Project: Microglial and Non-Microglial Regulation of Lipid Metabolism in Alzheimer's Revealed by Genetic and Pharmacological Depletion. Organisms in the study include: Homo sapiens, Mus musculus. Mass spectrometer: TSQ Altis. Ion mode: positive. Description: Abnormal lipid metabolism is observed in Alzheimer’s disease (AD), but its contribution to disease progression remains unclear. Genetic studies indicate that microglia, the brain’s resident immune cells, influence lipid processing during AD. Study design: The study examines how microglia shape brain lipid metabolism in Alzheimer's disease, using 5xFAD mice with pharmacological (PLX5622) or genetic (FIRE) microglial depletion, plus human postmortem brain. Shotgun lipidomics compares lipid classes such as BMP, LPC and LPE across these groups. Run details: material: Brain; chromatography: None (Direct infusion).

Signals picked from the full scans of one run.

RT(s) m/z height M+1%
309 661.2 5.5e5 -
309 660.3 4.7e5 -
310 606.4 1.2e6 -
311 620.4 4.1e5 -
311 621.3 4.0e5 -
312 713.4 5.5e5 -
312 884.0 5.4e5 -
313 686.3 5.0e5 -
315 852.5 8.2e5 -
315 660.7 4.4e5 -
316 668.5 1.0e6 -
316 856.5 5.6e5 -
317 914.1 4.6e5 -
318 631.4 4.4e5 -
318 633.3 4.4e5 -
318 888.6 4.1e5 -
320 746.4 1.0e6 -
321 706.4 7.1e5 -
322 748.4 4.1e5 -
322 981.5 4.1e5 -
322 644.5 4.0e5 -
323 710.5 8.2e5 -
323 709.6 4.1e5 -
323 980.6 4.0e5 -
326 962.7 6.1e5 -
327 878.6 5.6e5 -
328 982.6 5.4e5 -
329 757.5 6.3e5 -
329 885.5 4.7e5 -
331 677.4 6.0e5 -
331 995.5 4.1e5 -
335 952.5 4.6e5 -
335 875.5 4.3e5 -
335 643.9 4.1e5 65
336 611.4 4.3e5 -
336 612.6 4.0e5 -
337 999.4 5.0e5 -
337 697.8 4.5e5 -
339 653.5 6.7e5 -
341 639.3 4.0e5 -
343 852.5 4.0e5 -
343 956.5 4.2e5 -
344 689.3 6.0e5 -
346 712.6 4.4e5 -
347 644.5 4.4e5 -
347 844.5 4.2e5 -
349 822.6 6.3e5 -
350 785.5 8.4e5 -
353 882.6 5.7e5 -
353 686.7 4.7e5 -
356 698.8 6.8e5 -
356 987.4 4.5e5 -
356 807.2 4.1e5 -
359 750.5 4.3e5 -
361 697.5 1.1e6 -
362 801.5 7.2e5 -
362 957.5 4.7e5 -
363 917.6 4.5e5 -
364 984.5 4.4e5 -
364 983.5 4.2e5 50
366 746.9 4.1e5 -
368 901.8 6.5e5 -
368 900.6 4.4e5 -
370 629.1 6.2e5 -
370 629.8 4.2e5 -
371 893.5 4.8e5 -
372 880.7 6.8e5 -
372 673.3 4.8e5 69
373 710.2 4.3e5 -
374 604.4 4.8e5 -
374 908.6 4.0e5 -
379 732.1 4.4e5 -
380 714.3 4.5e5 -
380 749.4 4.0e5 -
382 962.1 3.9e5 -
384 631.3 1.1e6 -
384 754.7 5.9e5 -
384 975.4 4.0e5 -
385 730.4 4.0e5 -
388 777.7 4.4e5 -
388 862.5 6.1e5 -
392 822.1 4.7e5 -
392 645.3 5.9e5 -
393 779.1 4.0e5 -
393 891.5 4.0e5 -
396 778.7 4.2e5 -
397 872.6 5.0e5 -
398 654.4 4.9e5 60
398 826.7 4.0e5 -
400 718.9 5.1e5 -
400 641.5 3.9e5 -
404 832.8 4.2e5 -
404 609.5 4.1e5 -
408 780.9 6.1e5 -
408 807.2 4.7e5 -
408 921.2 4.4e5 -
408 690.3 4.2e5 -
410 734.0 5.5e5 -
410 731.8 4.2e5 -
416 656.8 4.9e5 -
